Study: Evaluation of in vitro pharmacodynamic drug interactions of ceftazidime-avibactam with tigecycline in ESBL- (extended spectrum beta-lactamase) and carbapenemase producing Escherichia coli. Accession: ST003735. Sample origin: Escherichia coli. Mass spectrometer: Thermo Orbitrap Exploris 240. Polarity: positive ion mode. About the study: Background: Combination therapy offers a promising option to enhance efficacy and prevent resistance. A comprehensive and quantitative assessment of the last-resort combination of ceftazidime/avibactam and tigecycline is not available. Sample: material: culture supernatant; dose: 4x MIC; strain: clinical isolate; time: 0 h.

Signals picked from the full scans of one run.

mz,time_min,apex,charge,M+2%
285.169,16.57,8.2e5,1,-
413.214,16.60,1.6e6,1,-
90.055,16.62,3.7e6,-,-
100.076,16.62,1.2e6,-,-
106.050,16.64,1.0e6,-,-
86.096,16.65,5.4e6,-,-
169.046,16.67,1.2e6,1,17
110.009,16.68,4.8e6,1,13
152.036,16.68,2.1e6,1,7
241.999,16.68,1.8e6,1,27
128.019,16.68,1.6e6,1,-
337.969,16.68,6.3e5,1,33
265.015,16.70,2.3e6,1,26
152.036,16.70,2.2e6,1,7
223.989,16.70,1.7e6,1,31
123.040,16.71,1.3e6,1,17
73.532,16.73,7.8e5,-,-
94.045,16.73,7.4e5,-,-
118.086,16.76,5.0e6,-,-
104.070,16.76,1.9e6,-,-
150.058,16.77,3.1e6,-,-
72.081,16.93,3.2e6,-,-
413.225,16.93,1.6e6,1,-
683.824,16.93,9.6e5,2,-
70.065,16.97,3.4e6,-,-
150.058,16.99,2.8e6,-,-
84.081,16.99,6.5e5,-,-
156.077,17.01,3.9e6,1,-
72.081,17.01,3.1e6,-,-
285.169,17.01,2.2e6,1,-
266.161,17.01,1.5e6,1,-
306.153,17.01,1.4e6,1,-
567.335,17.01,7.5e5,1,-
74.060,17.02,9.8e5,-,-
322.127,17.02,6.4e5,-,-
86.096,17.05,5.3e6,-,-
72.081,17.05,3.3e6,-,-
70.065,17.10,3.0e6,-,-
491.787,17.11,1.2e6,2,-
86.096,17.14,5.1e6,-,-
72.081,17.14,3.1e6,-,-
150.058,17.18,3.3e6,-,-
104.070,17.19,2.0e6,-,-
74.060,17.19,1.1e6,-,-
86.096,17.24,5.2e6,-,-
404.250,17.33,1.6e6,1,-
86.096,17.35,5.8e6,-,-
72.081,17.35,3.4e6,-,-
150.058,17.36,3.4e6,-,-
120.081,17.36,1.4e6,-,-
130.086,17.36,1.3e6,-,-
74.060,17.36,1.0e6,-,-
84.081,17.36,6.8e5,-,-
70.065,17.38,4.0e6,-,-
90.055,17.38,3.8e6,-,-
106.050,17.38,1.1e6,-,-
130.086,17.44,1.3e6,-,-
376.255,17.44,1.1e6,1,-
438.271,17.47,3.2e6,1,4
219.639,17.47,1.0e6,-,-
90.055,17.48,3.5e6,-,-
118.086,17.50,4.9e6,-,-
86.096,17.58,5.2e6,-,-
90.055,17.62,3.4e6,-,-
147.113,17.64,2.0e6,-,-
72.081,17.67,3.1e6,-,-
74.060,17.67,9.5e5,-,-
118.086,17.70,4.5e6,-,-
90.055,17.70,3.5e6,-,-
70.065,17.72,3.3e6,-,-
147.113,17.72,2.0e6,-,-
104.070,17.72,1.9e6,-,-
132.065,17.75,1.4e6,-,-
118.086,17.76,4.1e6,-,-
74.060,17.76,1.0e6,-,-
303.214,17.76,6.6e5,1,-
147.113,17.78,1.8e6,-,-
72.081,17.79,2.9e6,-,-
86.096,17.81,5.0e6,-,-
118.086,17.81,4.5e6,-,-
150.058,17.81,3.2e6,-,-
106.050,17.81,9.7e5,-,-
86.096,17.87,5.2e6,-,-
90.055,17.87,3.8e6,-,-
72.081,17.87,3.0e6,-,-
166.086,17.98,5.6e6,-,-
72.081,17.99,2.9e6,-,-
86.096,18.01,4.6e6,-,-
118.086,18.02,4.0e6,-,-
100.076,18.04,7.7e5,-,-
120.065,18.10,2.9e6,-,-
494.811,18.10,1.2e6,1,-
490.817,18.11,7.9e5,1,30
120.065,18.14,3.1e6,-,-
90.055,18.16,3.6e6,-,-
104.070,18.16,1.8e6,-,-
100.076,18.16,9.3e5,-,-
86.096,18.18,4.6e6,-,-
132.065,18.19,1.5e6,-,-
76.039,18.21,7.0e5,-,-
147.113,18.24,1.4e6,-,-
86.096,18.25,4.5e6,-,-
100.076,18.25,9.7e5,-,-
86.096,18.30,4.2e6,-,-
118.086,18.31,3.9e6,-,-
90.055,18.31,3.6e6,-,-
150.058,18.31,3.2e6,-,-
120.065,18.31,3.2e6,-,-
106.050,18.33,1.0e6,-,-
86.096,18.35,4.1e6,-,-
117.074,18.35,1.2e6,-,-
100.076,18.39,8.2e5,-,-
150.058,18.42,3.0e6,-,-
132.065,18.44,1.5e6,-,-
118.086,18.47,3.6e6,-,-
90.055,18.50,3.6e6,-,-
104.070,18.50,1.6e6,-,-
100.076,18.50,7.6e5,-,-
118.086,18.52,3.9e6,-,-
106.050,18.58,1.1e6,-,-
132.065,18.59,1.7e6,-,-
90.055,18.61,3.6e6,-,-
120.065,18.61,3.1e6,-,-
90.055,18.65,3.7e6,-,-
76.039,18.65,7.9e5,-,-
86.096,18.67,4.1e6,-,-
132.102,18.69,8.2e6,-,-
70.065,18.69,3.4e6,-,-
150.058,18.69,3.1e6,-,-
72.081,18.70,2.6e6,-,-
118.086,18.72,3.7e6,-,-
118.086,18.75,3.6e6,-,-
132.065,18.75,1.8e6,-,-
74.060,18.75,9.8e5,-,-
132.102,18.84,8.3e6,-,-
86.096,18.84,3.8e6,-,-
72.081,18.85,2.4e6,-,-
76.039,18.90,7.4e5,-,-
106.050,18.93,1.1e6,-,-
86.096,18.95,3.9e6,-,-
118.086,18.95,3.7e6,-,-
76.039,18.96,7.5e5,-,-
60.044,18.99,6.9e5,-,-
90.055,19.01,3.5e6,-,-
76.039,19.01,8.0e5,-,-
132.065,19.04,2.0e6,-,-
106.050,19.05,1.1e6,-,-
132.102,19.07,8.1e6,-,-
100.076,19.12,8.0e5,-,-
74.060,19.13,9.8e5,-,-
76.039,19.15,8.3e5,-,-
123.085,19.15,6.4e5,1,-
86.096,19.16,3.9e6,-,-
132.102,19.18,8.0e6,-,-
72.081,19.18,2.3e6,-,-
106.050,19.18,1.1e6,-,-
166.086,19.21,5.7e6,-,-
90.055,19.21,3.5e6,-,-
120.065,19.21,3.2e6,-,-
120.081,19.21,1.2e6,-,-
74.060,19.21,9.2e5,-,-
150.058,19.22,3.2e6,-,-
132.065,19.22,2.3e6,-,-
86.096,19.25,3.8e6,-,-
132.102,19.32,8.1e6,-,-
86.096,19.32,4.0e6,-,-
60.044,19.33,8.2e5,-,-
86.096,19.35,3.8e6,-,-
118.086,19.41,3.5e6,-,-
60.044,19.42,8.4e5,-,-
72.081,19.44,2.3e6,-,-
132.065,19.44,2.2e6,-,-
76.039,19.44,8.2e5,-,-
132.102,19.45,7.5e6,-,-
86.096,19.45,3.8e6,-,-
120.065,19.45,3.0e6,-,-
100.076,19.50,7.7e5,-,-
106.050,19.52,1.0e6,-,-
60.044,19.53,8.5e5,-,-
132.102,19.55,7.7e6,-,-
90.055,19.55,3.4e6,-,-
86.096,19.56,3.8e6,-,-
132.065,19.56,2.4e6,-,-
117.074,19.56,1.3e6,-,-
86.096,19.59,3.5e6,-,-
60.044,19.59,8.8e5,-,-
76.039,19.62,7.8e5,-,-
86.096,19.64,3.6e6,-,-
166.086,19.67,5.2e6,1,-
90.055,19.67,3.3e6,-,-
150.058,19.67,3.0e6,-,-
72.081,19.67,2.3e6,-,-
106.050,19.67,1.0e6,-,-
132.065,19.69,2.4e6,-,-
130.050,19.70,9.8e5,-,-
120.065,19.75,2.9e6,-,-
130.050,19.78,9.3e5,-,-
60.044,19.78,8.0e5,-,-
86.096,19.81,3.5e6,-,-
90.055,19.81,3.3e6,-,-
104.070,19.84,1.3e6,-,-
150.058,19.87,3.1e6,-,-
86.096,19.90,3.7e6,-,-
76.039,19.93,8.0e5,-,-
90.055,19.96,3.4e6,-,-
